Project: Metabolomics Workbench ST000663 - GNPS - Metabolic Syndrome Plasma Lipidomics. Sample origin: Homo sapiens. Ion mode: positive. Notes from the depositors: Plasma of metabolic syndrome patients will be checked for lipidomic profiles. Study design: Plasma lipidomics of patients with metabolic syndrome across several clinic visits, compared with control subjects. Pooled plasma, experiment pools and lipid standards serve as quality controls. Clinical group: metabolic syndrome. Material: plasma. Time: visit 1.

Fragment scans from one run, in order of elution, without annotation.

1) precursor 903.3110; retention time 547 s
# m/z	Intensität
275.2000	0.240
313.2818	0.214
337.2615	0.266
575.4992	0.609
575.5174	0.596
605.4763	0.476
611.4547	0.418
629.4591	1.000
771.6083	0.906
815.6678	0.207
867.7046	0.961
867.7321	0.213
885.7182	0.395
903.3109	0.218

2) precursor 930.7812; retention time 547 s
# m/z	Intensität
293.2141	0.043
577.5288	0.044
601.5247	0.030
603.5319	0.136
613.4988	0.019
621.4885	0.034
629.4810	0.081
631.4919	0.226
633.5136	0.071
871.6361	0.020
895.7302	0.046
913.7146	0.034
913.7733	0.030
930.7715	1.000

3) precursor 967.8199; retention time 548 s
# m/z	Intensität
88.1127	0.007
184.0725	0.176
685.5483	0.015
685.5938	0.005
828.6929	0.014
846.6783	0.012
880.6989	0.097
880.7600	0.012
967.8141	1.000

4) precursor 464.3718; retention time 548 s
# m/z	Intensität
74.0999	1.000
88.1138	0.305
138.9680	0.209
147.0686	0.072
149.0495	0.144
341.0162	0.819
342.9998	0.219
464.3765	0.510

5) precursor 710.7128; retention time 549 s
# m/z	Intensität
88.1143	0.224
369.3430	0.165
411.3463	0.193
437.3571	0.139
439.3814	0.350
465.3906	0.426
493.4255	0.774
521.4468	0.372
633.5320	0.144
646.6620	0.169
647.6499	0.453
665.6498	0.393
675.6178	0.309
710.7084	1.000

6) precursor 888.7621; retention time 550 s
# m/z	Intensität
571.4722	0.044
573.4844	0.048
575.5062	0.100
577.5159	0.111
589.4789	0.070
590.4830	0.076
591.4854	0.100
597.4838	0.136
601.5112	0.078
615.4913	0.053
853.7264	1.000
870.7235	0.070
871.7305	0.148
888.7572	0.945

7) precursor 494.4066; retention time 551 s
# m/z	Intensität
60.0831	0.048
88.1140	0.094
102.1279	1.000
103.1313	0.564
104.0691	0.044
283.2621	0.048
329.8857	0.233
385.0270	0.093
494.4077	0.348

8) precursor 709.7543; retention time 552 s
# m/z	Intensität
88.1126	0.746
264.2673	0.291
339.2867	0.231
369.3567	0.218
370.3577	0.367
371.3559	0.224
410.3672	0.236
427.3524	0.250
429.3678	0.513
429.3871	0.295
646.6478	0.810
674.6180	0.578
691.6143	0.230
709.7455	1.000

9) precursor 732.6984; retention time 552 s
# m/z	Intensität
88.1134	0.148
184.0746	0.148
264.2822	0.026
369.3490	0.060
369.3751	0.025
370.3572	0.079
371.3565	0.062
646.6437	0.041
664.6614	0.021
672.6014	0.028
697.5880	0.025
715.5064	0.019
715.6272	0.022
732.6971	1.000

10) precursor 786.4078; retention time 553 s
# m/z	Intensität
184.0733	0.229
489.3926	0.039
491.4065	0.026
515.4062	0.009
547.4666	0.016
573.4863	0.009
599.4904	0.013
599.5170	0.013
698.6588	0.014
760.5792	0.006
769.6230	0.008
769.6492	0.019
786.4125	1.000

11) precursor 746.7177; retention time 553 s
# m/z	Intensität
102.1284	0.034
161.1323	0.058
165.0916	0.033
184.0735	0.049
203.1048	0.022
231.1391	0.022
427.3582	0.185
445.3680	0.153
473.3602	0.328
501.3927	0.222
523.4700	1.000
711.6277	0.466
746.7125	0.131

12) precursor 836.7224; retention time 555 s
# m/z	Intensität
184.0728	0.083
523.4706	0.225
535.4372	0.125
537.4470	0.210
539.4031	0.058
549.4868	0.196
563.4675	0.521
565.4792	0.136
577.5159	0.095
591.4971	0.313
716.4620	0.058
819.6443	0.062
819.7013	0.277
836.7286	1.000
